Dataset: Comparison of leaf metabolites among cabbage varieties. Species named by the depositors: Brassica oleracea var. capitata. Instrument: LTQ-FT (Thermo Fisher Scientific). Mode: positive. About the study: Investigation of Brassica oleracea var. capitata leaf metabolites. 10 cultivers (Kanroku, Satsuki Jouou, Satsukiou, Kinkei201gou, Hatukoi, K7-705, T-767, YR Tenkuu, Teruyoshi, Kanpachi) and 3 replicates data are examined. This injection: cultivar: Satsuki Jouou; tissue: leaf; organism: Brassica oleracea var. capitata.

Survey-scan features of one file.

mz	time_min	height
845.692	54.86	1.7e4
540.447	54.86	1.0e4
842.624	54.86	8.4e3
702.552	54.88	1.0e4
999.290	54.88	9.2e3
1373.380	54.88	8.2e3
1107.707	54.88	8.0e3
1126.601	54.88	5.9e3
236.169	54.88	5.6e3
1316.742	54.91	1.0e4
1085.692	54.91	9.1e3
629.193	54.94	1.7e4
864.654	54.94	1.1e4
378.018	55.04	5.0e4
376.021	55.04	5.0e4
469.353	55.04	3.8e4
1495.739	55.04	2.4e4
223.573	55.04	1.4e4
311.994	55.07	5.1e4
657.266	55.07	2.6e4
1124.725	55.07	1.8e4
811.878	55.07	1.8e4
811.942	55.07	1.1e4
818.897	55.07	1.1e4
610.118	55.07	7.1e3
834.409	55.09	3.6e4
1080.221	55.09	3.1e4
640.288	55.09	2.7e4
570.326	55.09	2.6e4
818.371	55.09	2.0e4
1102.621	55.09	1.9e4
235.185	55.09	1.5e4
579.271	55.12	2.6e4
811.342	55.12	2.2e4
1124.651	55.12	2.0e4
556.608	55.12	1.9e4
1361.714	55.12	1.5e4
1115.027	55.12	1.4e4
1101.559	55.12	1.0e4
811.843	55.12	7.9e3
381.036	55.17	3.9e4
570.827	55.17	2.5e4
1101.773	55.17	2.0e4
810.477	55.17	1.6e4
609.324	55.17	8.8e3
1123.052	55.17	7.9e3
810.957	55.19	3.9e4
810.841	55.22	5.3e4
265.953	55.30	4.2e4
534.937	55.30	2.4e4
611.276	55.30	6.7e3
311.988	55.32	2.7e4
312.992	55.32	1.0e4
380.038	55.32	7.9e3
267.951	55.37	5.2e4
540.592	55.37	8.3e3
269.948	55.42	2.2e4
552.355	55.42	1.3e4
1103.610	55.42	6.3e3
810.287	55.42	5.8e3
811.959	55.47	5.2e3
1102.534	55.47	4.9e3
1123.801	55.47	4.4e3
380.032	55.49	4.9e4
307.989	55.49	3.2e4
313.992	55.49	2.1e4
608.275	55.49	2.1e4
378.041	55.49	2.0e4
610.240	55.49	1.6e4
1101.557	55.49	1.0e4
306.980	55.49	1.0e4
810.805	55.49	9.0e3
1115.527	55.49	8.4e3
609.209	55.49	8.1e3
1125.542	55.49	4.8e3
236.184	55.54	3.6e4
265.952	55.65	1.1e4
236.179	55.65	6.4e3
1362.215	55.65	6.3e3
609.325	55.65	4.9e3
380.023	55.65	4.4e3
267.945	55.67	7.7e3
1336.877	55.67	6.5e3
534.937	55.70	1.5e4
626.346	55.70	1.3e4
829.390	55.70	1.3e4
608.266	55.70	1.1e4
810.340	55.72	5.2e4
312.998	55.72	4.2e4
810.957	55.72	3.7e4
640.288	55.72	1.7e4
309.986	55.72	1.6e4
810.978	55.72	1.2e4
811.844	55.72	1.0e4
378.028	55.72	8.9e3
1125.730	55.72	7.7e3
1102.560	55.72	7.5e3
311.006	55.72	6.7e3
818.378	55.72	6.5e3
267.952	55.74	2.7e4
